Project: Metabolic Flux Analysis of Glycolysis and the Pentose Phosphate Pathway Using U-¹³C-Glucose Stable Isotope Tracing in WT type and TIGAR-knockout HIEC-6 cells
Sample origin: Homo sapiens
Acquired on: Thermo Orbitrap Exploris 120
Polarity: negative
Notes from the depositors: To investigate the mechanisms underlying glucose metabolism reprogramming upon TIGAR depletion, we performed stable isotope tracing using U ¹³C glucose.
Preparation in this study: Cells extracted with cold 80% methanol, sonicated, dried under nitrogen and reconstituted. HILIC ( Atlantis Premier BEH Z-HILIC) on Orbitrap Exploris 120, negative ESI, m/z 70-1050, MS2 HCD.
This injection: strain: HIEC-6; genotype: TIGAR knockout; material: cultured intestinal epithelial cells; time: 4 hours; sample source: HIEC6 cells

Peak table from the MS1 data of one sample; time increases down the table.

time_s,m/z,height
368,117.9287,1.8e6
368,114.9341,8.4e5
368,278.8096,6.4e5
368,314.7846,6.1e5
368,99.9257,5.7e5
368,118.9269,5.5e5
368,180.8421,4.2e5
368,404.9042,3.8e5
368,318.8675,3.4e5
368,336.8781,2.9e5
368,376.7458,2.8e5
368,356.7868,2.5e5
368,297.8288,2.4e5
368,200.8588,1.9e5
368,394.7563,1.9e5
368,274.8626,1.7e5
369,274.8261,2.9e5
369,273.8270,1.8e5
369,594.0951,4.8e5
369,372.8084,4.8e5
369,354.7978,2.5e5
369,219.8522,2.0e5
369,215.8595,4.4e5
370,176.8952,9.5e5
370,588.0751,1.8e5
370,599.1117,1.8e5
370,168.9893,3.6e5
370,191.9838,6.2e5
370,177.9031,3.5e5
371,218.9583,2.4e5
371,176.8953,1.0e6
371,78.9590,8.8e5
371,99.9257,4.1e5
371,192.9114,1.1e6
371,141.0169,8.0e5
371,213.9083,2.7e5
372,96.9696,7.6e5
373,190.9860,2.5e5
373,201.0254,3.3e5
373,259.0225,2.9e5
373,485.1988,6.1e5
374,168.9893,3.5e5
375,191.0197,5.6e5
375,564.9148,2.9e5
375,626.9470,2.0e5
375,659.8853,1.9e5
375,275.0885,1.7e5
375,178.8843,9.4e5
375,482.9394,7.4e5
375,296.8202,7.3e5
375,481.9418,6.0e5
375,194.9009,3.9e5
375,660.8832,3.6e5
375,376.0228,2.9e5
375,583.8902,2.6e5
375,644.9095,1.7e5
375,426.0222,1.2e6
375,566.9252,1.2e6
375,158.9391,1.2e6
375,274.8722,1.1e6
375,197.8950,8.6e5
375,217.0030,6.6e5
375,193.0264,3.5e5
375,198.8932,2.5e5
375,432.8683,2.1e5
375,486.9590,2.0e5
375,483.9364,2.0e5
375,264.4739,2.0e5
375,519.4814,1.9e5
375,266.9090,1.8e5
375,203.0822,1.8e5
375,500.9501,1.8e5
375,545.9323,1.8e5
376,201.0255,1.2e6
376,117.9287,1.0e6
376,592.9958,8.8e5
376,584.8880,5.6e5
376,392.9033,5.2e5
376,621.9293,5.2e5
376,218.9422,4.9e5
376,431.0389,4.9e5
376,427.8514,4.8e5
376,487.9563,3.2e5
376,410.9139,2.9e5
376,510.0019,2.9e5
376,516.9731,2.7e5
376,397.9201,2.5e5
376,609.9609,2.0e5
376,534.4475,2.0e5
376,536.9558,2.0e5
376,547.4408,1.9e5
376,605.9131,1.9e5
376,563.9033,1.3e6
376,263.4753,1.0e6
376,280.9492,1.0e6
376,562.4072,4.4e5
376,265.9837,4.1e5
376,565.4145,3.1e5
376,111.0088,2.8e5
376,532.9872,2.7e5
376,282.9589,2.6e5
376,120.0316,2.1e5
376,297.8203,1.7e5
376,415.9308,1.6e5
376,643.9114,1.6e5
376,527.9704,6.3e5
376,527.9578,5.5e5
376,283.4577,4.4e5
376,547.9400,2.9e5
376,573.8972,2.4e5
376,426.8536,2.3e5
376,532.9746,2.1e5
376,275.8722,1.8e5
376,533.9482,1.7e5
377,280.4504,6.2e5
377,304.9790,5.9e5
377,545.4317,3.5e5
377,256.8616,2.6e5
377,589.9046,2.3e5
377,576.4058,1.6e5
377,425.0806,9.1e5
378,346.9824,2.8e5
378,194.9008,2.6e5
378,247.0572,2.1e5
378,216.8593,1.8e5
378,229.0466,3.6e5
378,481.0003,2.6e5
378,682.8652,2.0e5
378,216.8468,2.0e5
378,78.9590,1.6e6
378,338.0664,8.4e5
378,437.9916,2.1e5
378,199.8510,1.3e6
378,168.9894,3.6e5
378,481.9978,3.4e5
379,158.9391,8.9e5
379,316.7790,1.4e6
379,314.7846,2.2e5
379,216.8480,1.9e5
380,117.9287,1.4e6
380,277.8206,1.7e5
380,78.9590,9.6e5
380,176.8953,8.6e5
380,132.9002,3.4e5
381,114.9341,6.8e5
381,117.9287,1.4e6
381,135.8948,8.0e5
381,158.9391,8.0e5
382,85.0043,1.6e5
382,261.0728,1.7e5
383,199.8510,9.4e5
383,176.8953,8.9e5
383,275.0885,1.6e5
383,354.0612,7.4e5
383,158.9391,8.5e5
383,118.9269,4.2e5
383,132.9002,3.5e5
384,114.9341,7.6e5
384,610.0900,2.2e5
385,176.8953,9.0e5
385,192.9114,1.1e6
386,620.0201,2.2e5
386,747.0850,1.7e5
386,158.9391,9.1e5
386,742.0683,4.8e5
386,132.9002,3.6e5
387,235.9789,2.1e5
387,78.9590,4.6e5
387,118.9269,4.4e5
389,191.9839,5.4e5
389,114.9341,7.7e5
389,236.9712,1.2e6
390,141.0169,8.6e5
390,135.8948,8.0e5
390,118.9269,3.7e5
390,177.9031,2.7e5
390,213.9083,1.8e5
390,233.8671,1.6e5
390,370.9227,2.0e5
390,96.9696,4.0e5
390,190.9860,2.2e5
390,117.9287,1.6e6
390,114.9341,7.7e5
391,238.9688,1.7e5
391,132.9002,3.7e5
392,158.9391,8.8e5
393,196.9027,4.9e5
393,78.9590,4.3e5
393,176.8953,1.1e6
394,196.8948,5.4e5
394,214.8593,1.6e6
394,99.9257,3.5e5
394,191.0197,2.2e5
394,376.8567,1.6e5
394,316.8901,5.1e5
394,78.9590,6.0e5
394,193.0263,3.3e5
395,194.9096,2.6e5
395,200.8512,2.0e5
395,388.8933,1.6e5
